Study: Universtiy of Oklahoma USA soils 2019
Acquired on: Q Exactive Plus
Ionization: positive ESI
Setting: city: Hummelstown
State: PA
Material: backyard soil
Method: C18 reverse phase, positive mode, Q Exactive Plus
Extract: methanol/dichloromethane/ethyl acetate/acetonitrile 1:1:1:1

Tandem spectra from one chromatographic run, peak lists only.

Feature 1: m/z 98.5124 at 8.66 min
56.0502:266
56.9656:113
57.0454:1000
70.0657:195

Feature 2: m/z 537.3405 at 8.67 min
121.0648:128
139.0744:23
149.0594:117
195.0654:60
213.0752:158
293.1725:30
368.9355:29
443.6714:28
477.3096:31
537.3385:1000

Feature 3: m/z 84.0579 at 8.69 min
56.0501:407
57.0535:144
69.8781:77
84.0560:1000

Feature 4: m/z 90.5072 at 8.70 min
71.9005:104
72.0813:1000

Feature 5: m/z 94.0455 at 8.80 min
53.0392:78
71.0296:1000
80.0349:226
83.0389:99

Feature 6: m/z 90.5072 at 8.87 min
50.0173:43
65.0392:73
72.0814:1000

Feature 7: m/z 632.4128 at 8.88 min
99.0441:13
134.0951:14
174.1277:17
175.0761:14
211.0966:66
216.1381:71
234.1482:25
244.1327:72
262.1430:19
266.1387:76
290.1379:22
293.1728:131
308.1489:19
377.9201:13
404.2035:15
460.2653:70
463.2307:13
516.3308:14
572.3905:30
632.4120:1000

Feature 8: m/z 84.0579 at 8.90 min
56.0502:365
57.0536:126
69.9083:235
84.0560:1000

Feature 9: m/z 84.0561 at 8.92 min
56.0502:436
57.0534:266
84.0560:1000

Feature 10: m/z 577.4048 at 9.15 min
57.0706:104
69.8806:118
139.1226:50
158.8852:24
223.1436:137
224.1937:25
269.1483:141
335.2674:27
342.8829:25
353.2049:47
465.3323:88
484.5927:24
509.4173:1000

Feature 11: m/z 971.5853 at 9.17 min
203.1426:70
219.1739:358
301.1769:205
369.2025:324
371.2188:75
413.2309:73
427.2443:60
443.2397:85
459.2346:93
473.2510:54
677.3898:157
694.3665:120
703.4164:83
733.4254:107
734.4344:132
766.4247:56
895.5302:47
897.5102:105
915.5212:64
923.5624:107
938.5857:1000
971.5829:866

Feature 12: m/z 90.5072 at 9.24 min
58.0295:63
65.0393:64
72.0450:76
72.0813:1000

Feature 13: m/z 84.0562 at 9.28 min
56.0502:761
57.0535:1000
84.0561:907

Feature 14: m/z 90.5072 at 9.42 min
67.9263:57
72.0449:76
72.0813:1000

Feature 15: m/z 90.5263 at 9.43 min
65.0391:93
72.0450:67
72.0812:1000

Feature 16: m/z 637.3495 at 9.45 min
50.9566:18
55.0550:25
57.0705:42
83.0496:155
107.0493:879
147.0802:37
149.0594:35
159.0801:41
163.1118:240
185.8108:22
223.1438:40
251.1372:18
267.1244:19
269.1503:24
395.6638:18
415.1747:342
465.3354:28
471.2364:108
563.2313:26
577.4556:42
619.2901:29
637.3480:1000

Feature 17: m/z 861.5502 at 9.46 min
83.0496:248
107.0494:722
121.0652:26
147.0803:140
149.0595:195
159.0806:30
163.1115:1000
205.1215:62
219.1739:147
286.1823:21
314.1718:40
315.1784:24
332.1847:22
415.1742:393
471.2372:220
527.2994:246
563.2271:110
581.2374:87
619.2854:69
675.3491:62
731.4153:25
861.5461:229

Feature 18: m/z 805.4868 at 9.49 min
83.0496:243
107.0494:682
121.0649:34
147.0803:164
149.0596:219
159.0802:62
163.1116:1000
205.1221:47
219.1742:49
267.1218:35
309.1325:23
415.1745:352
471.2374:212
527.3002:193
563.2256:86
619.2900:49
675.3456:32
731.4165:22

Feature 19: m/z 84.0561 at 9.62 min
56.0502:486
57.0535:1000
84.0562:446

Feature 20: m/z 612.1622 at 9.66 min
73.0473:205
91.0577:382
114.0734:146
167.0549:26
223.0632:422
225.0425:828
227.0221:147
239.0569:22
266.9991:143
268.9779:127
281.0498:115
283.0296:215
285.0089:180
297.0815:208
299.0609:1000
303.0189:24
322.0785:26
355.0690:485
371.0998:84
373.0809:22

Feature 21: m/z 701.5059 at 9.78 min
59.9922:13
156.1954:15
183.8884:14
188.0742:16
199.1450:15
255.9300:20
301.1165:28
302.1719:17
320.1835:34
347.1945:35
370.2394:16
375.1893:134
376.1700:55
428.9021:17
431.2496:76
459.3166:195
468.3659:17
486.2175:19
503.5343:15
589.3856:31
701.5057:1000

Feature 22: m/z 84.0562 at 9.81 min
56.0502:530
57.0535:1000
67.0296:25
84.0562:479

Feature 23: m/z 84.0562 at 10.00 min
56.0502:510
57.0535:1000
67.0296:36
67.0548:27
84.0562:584

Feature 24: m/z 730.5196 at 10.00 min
64.8865:17
99.0445:15
107.0492:22
121.1004:19
135.0800:19
147.0807:26
175.0754:69
193.0860:114
195.1010:117
221.0807:73
239.0904:229
240.8799:17
249.1124:15
257.1009:215
369.2264:85
432.2001:69
488.2582:60
506.2718:148
618.3926:112
730.5206:1000

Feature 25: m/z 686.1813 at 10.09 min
73.0473:385
91.0577:707
114.0736:247
167.0554:78
223.0630:318
225.0426:1000
227.0219:206
266.9980:180
268.9777:162
281.0508:105
283.0291:255
285.0090:364
297.0818:167
299.0611:811
322.0770:22
355.0690:727
359.0272:89
371.1005:271
373.0813:26
429.0890:150

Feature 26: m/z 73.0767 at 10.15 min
56.0502:608
73.0766:1000

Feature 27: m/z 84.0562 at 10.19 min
56.0502:550
57.0535:1000
67.0297:41
67.0548:32
84.0563:699

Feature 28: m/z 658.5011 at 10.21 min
57.0708:7
62.0791:8
209.9846:7
213.0759:8
227.0919:15
297.2066:34
304.1156:17
322.1253:48
416.2414:16
434.2500:129
477.3166:10
505.8969:9
546.3769:133
627.6441:9
658.5011:1000

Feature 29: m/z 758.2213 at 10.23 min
73.0474:415
91.0577:794
114.0734:253
149.0445:240
167.0552:430
190.0710:61
221.0835:114
225.0427:282
227.0215:82
239.0945:250
266.9978:134
281.0507:141
283.0299:129
285.0094:116
299.0611:1000
322.0776:49
344.9756:199
355.0703:158
359.0269:280
415.0359:147
429.0878:227
503.1089:159

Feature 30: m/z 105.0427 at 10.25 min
55.0186:263
64.0188:1000
105.0450:491

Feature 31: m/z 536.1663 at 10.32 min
69.9665:39
69.9706:28
73.0473:207
91.0577:399
114.0735:131
149.0446:153
167.0553:383
190.0715:54
221.0840:21
223.0641:21
225.0422:90
239.0943:59
266.9986:124
281.0504:107
283.0299:188
299.0610:1000
322.0770:53
344.9758:172
359.0278:62
367.9924:21
415.0366:173
503.1071:101

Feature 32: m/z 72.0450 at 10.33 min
53.0392:39
54.0345:38
55.0186:162
55.0549:1000
56.0502:88
57.0580:412
70.0657:56
72.0449:451

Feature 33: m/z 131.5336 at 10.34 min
59.0611:27
72.0814:44
85.0764:29
86.0968:1000
88.0047:41
105.0454:30

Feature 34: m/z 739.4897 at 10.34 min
110.9340:52
171.9663:49
203.9921:41
308.1490:177
377.7777:51
463.3038:406
496.4553:50
575.4277:1000

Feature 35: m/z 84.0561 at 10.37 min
56.0502:607
57.0535:1000
67.0297:42
67.0548:44
84.0562:765

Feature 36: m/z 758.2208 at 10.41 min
73.0473:516
91.0577:945
114.0735:345
149.0447:278
167.0553:469
190.0713:80
221.0838:93
225.0425:340
227.0218:75
239.0946:222
266.9985:144
268.9781:71
281.0503:154
283.0298:193
285.0091:114
299.0610:1000
344.9753:193
355.0692:174
359.0277:282
415.0357:155
429.0879:204
503.1068:139

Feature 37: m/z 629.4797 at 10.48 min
57.0706:351
64.0562:36
113.9255:34
170.0361:162
225.1739:33
226.0987:53
226.8824:39
250.0624:716
282.1608:57
306.1248:454
347.4264:34
359.7256:38
362.1877:499
413.2367:41
418.2502:670
474.3120:911
530.3739:556
540.5090:42
586.4365:1000

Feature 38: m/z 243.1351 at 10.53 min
68.0500:60
120.0555:99
161.0820:1000
179.0926:113
202.1085:726
220.1186:341
243.1342:488

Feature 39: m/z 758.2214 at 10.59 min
73.0473:515
91.0577:954
114.0735:314
149.0447:291
167.0553:475
190.0713:89
221.0840:105
225.0425:360
227.0219:74
239.0945:249
266.9984:127
268.9773:72
281.0503:155
283.0298:177
285.0091:120
299.0610:1000
344.9756:198
355.0694:164
359.0280:337
415.0355:172
429.0879:246
503.1072:166

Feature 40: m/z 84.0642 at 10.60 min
56.0502:575
57.0535:1000
67.0296:74
67.0548:41
84.0642:806

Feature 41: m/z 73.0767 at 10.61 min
56.0502:594
73.0766:1000

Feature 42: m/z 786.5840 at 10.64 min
59.0708:17
73.0389:17
380.4030:25
432.1995:86
450.2065:184
488.2617:29
544.3242:88
562.3339:266
674.4572:180
776.9061:21
786.5832:1000

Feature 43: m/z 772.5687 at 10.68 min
100.0647:29
109.0107:30
132.8482:34
207.1175:33
207.1350:41
270.2606:34
279.1560:57
335.2184:583
339.9814:32
357.2034:32
391.2817:517
519.3671:163
575.4282:48
674.6856:42
772.5667:1000

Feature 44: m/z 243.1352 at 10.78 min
68.0501:61
81.0741:62
109.0766:49
119.0608:54
120.0556:276
134.0709:58
148.1009:56
148.1490:52
161.0819:1000
163.0979:50
175.0986:80
179.0927:254
202.1085:760
220.1196:578
226.1102:68
243.1383:594

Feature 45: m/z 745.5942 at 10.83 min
71.9281:44
86.1055:26
103.1159:31
139.9037:29
281.7505:31
347.2913:107
377.3031:38
500.8305:28
701.6050:117
719.7645:35
745.5998:1000

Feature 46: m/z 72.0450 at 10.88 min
53.0393:49
54.0345:33
55.0186:184
55.0550:1000
56.0502:62
57.0580:375
70.0657:43
72.0449:351

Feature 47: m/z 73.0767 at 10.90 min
56.0502:777
73.0766:1000

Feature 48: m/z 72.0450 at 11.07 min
53.0393:34
54.0346:32
55.0186:212
55.0550:1000
56.0502:72
57.0580:410
70.0655:59
72.0450:450

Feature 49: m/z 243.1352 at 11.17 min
73.0353:87
80.0503:59
93.0450:100
106.9506:67
120.0558:164
121.0637:71
122.0714:70
134.0707:91
161.0822:1000
175.0967:84
179.0925:151
202.1091:749
220.1185:517
226.1080:68
243.1380:722

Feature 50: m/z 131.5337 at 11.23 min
69.0703:44
72.0814:43
85.0771:28
86.0969:1000
91.0295:44
92.8622:26
98.0479:23
105.0451:42
106.9933:23

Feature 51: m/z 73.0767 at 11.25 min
56.0502:823
73.0766:1000

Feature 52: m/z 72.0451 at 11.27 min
53.0393:34
54.0345:32
55.0186:230
55.0550:1000
56.0502:76
57.0580:417
70.0657:57
72.0450:390

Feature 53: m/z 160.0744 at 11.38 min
66.0343:22
69.0705:32
73.0325:25
79.0295:39
82.9529:25
86.0968:21
92.0373:115
92.0496:50
93.0451:290
118.0398:36
119.0479:124
119.0606:167
120.0557:1000
132.0560:26
133.0515:34
133.0634:231
133.0756:151
138.0661:509
145.0509:34
151.0605:21
160.0740:529

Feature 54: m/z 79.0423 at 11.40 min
52.0190:1000
66.0344:36
79.0422:120

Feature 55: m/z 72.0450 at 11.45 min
53.0393:36
54.0346:22
55.0186:219
55.0550:1000
56.0502:80
57.0580:434
70.0658:44
72.0450:434

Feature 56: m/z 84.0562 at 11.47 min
56.0502:594
57.0535:1000
67.0296:58
67.0549:53
84.0562:998

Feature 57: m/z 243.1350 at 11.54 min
73.0035:55
96.0556:57
122.8988:66
134.0712:132
136.0871:55
161.0823:957
163.0963:69
164.8700:56
175.0978:69
179.0925:141
202.1087:1000
220.1189:510
226.1093:74

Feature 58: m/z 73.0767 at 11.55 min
56.0502:758
58.0614:17
71.0011:21
73.0766:1000

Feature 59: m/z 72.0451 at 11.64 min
53.0393:24
54.0346:28
55.0186:246
55.0550:1000
56.0502:91
57.0580:368
70.0657:36
72.0450:392

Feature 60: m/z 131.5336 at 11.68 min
69.0704:43
72.0812:33
73.0846:23
74.0971:34
85.1157:23
86.0969:1000
91.0293:44
105.0450:103

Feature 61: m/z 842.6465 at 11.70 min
102.0712:25
108.0492:23
328.3322:22
357.9744:24
376.1349:48
394.1478:50
488.2610:161
506.2734:207
600.3843:40
618.3967:332
730.5239:117
842.6447:1000

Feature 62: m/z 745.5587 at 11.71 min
53.9608:21
93.9056:19
151.1311:23
152.8183:19
231.8940:19
321.7578:23
409.1841:175
444.9247:21
521.3077:203
633.4308:120
661.6030:24
745.5572:1000

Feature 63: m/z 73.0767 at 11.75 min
56.0502:835
71.3600:20
73.0766:1000
